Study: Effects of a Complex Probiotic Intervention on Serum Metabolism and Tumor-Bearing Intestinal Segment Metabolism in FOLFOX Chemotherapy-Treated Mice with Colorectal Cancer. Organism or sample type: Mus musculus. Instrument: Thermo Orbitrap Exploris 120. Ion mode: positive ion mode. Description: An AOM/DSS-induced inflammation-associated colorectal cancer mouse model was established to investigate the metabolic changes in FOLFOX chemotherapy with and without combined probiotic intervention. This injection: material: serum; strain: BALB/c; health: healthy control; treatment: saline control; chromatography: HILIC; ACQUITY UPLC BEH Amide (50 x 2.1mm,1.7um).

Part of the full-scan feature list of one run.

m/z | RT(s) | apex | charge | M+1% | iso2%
175.111 | 297 | 6.0e5 | - | - | -
158.092 | 297 | 4.2e5 | 1 | 7 | -
319.162 | 297 | 2.7e5 | 1 | 13 | -
876.341 | 297 | 1.5e5 | - | - | -
971.709 | 297 | 1.2e5 | - | - | -
973.599 | 297 | 9.4e4 | 3 | 91 | -
1039.021 | 297 | 8.5e4 | - | - | -
148.110 | 297 | 7.4e4 | - | - | -
1092.795 | 298 | 3.3e5 | - | - | -
1090.668 | 298 | 2.1e5 | - | - | -
1090.542 | 298 | 1.6e5 | - | - | -
876.141 | 298 | 1.5e5 | 2 | 79 | -
971.376 | 298 | 1.5e5 | - | - | -
144.102 | 298 | 1.2e5 | - | - | -
175.103 | 298 | 1.2e5 | - | - | -
971.264 | 298 | 7.4e4 | 3 | 203 | -
175.129 | 299 | 4.6e5 | - | - | -
1038.900 | 299 | 9.1e4 | - | - | -
147.119 | 299 | 8.5e4 | - | - | -
147.121 | 299 | 7.5e4 | - | - | -
175.127 | 299 | 4.1e5 | - | - | -
973.154 | 299 | 9.4e4 | - | - | -
130.086 | 300 | 2.5e6 | 1 | 7 | -
148.116 | 300 | 6.5e5 | - | - | -
175.106 | 300 | 1.9e5 | - | - | -
174.973 | 300 | 7.0e4 | - | - | -
876.838 | 300 | 6.6e4 | - | - | -
357.250 | 301 | 1.5e6 | 1 | 17 | -
84.081 | 301 | 7.9e5 | - | - | -
129.102 | 301 | 2.7e5 | - | - | -
179.129 | 301 | 1.8e5 | - | - | -
1091.168 | 301 | 1.0e5 | - | - | -
1100.538 | 301 | 5.9e4 | - | - | -
161.129 | 302 | 2.3e6 | 1 | 8 | -
208.156 | 302 | 2.1e5 | - | - | -
874.539 | 302 | 1.1e5 | - | - | -
391.961 | 302 | 9.6e4 | - | - | -
972.040 | 302 | 8.6e4 | - | - | -
175.115 | 303 | 1.0e6 | - | - | -
973.377 | 303 | 6.8e4 | - | - | -
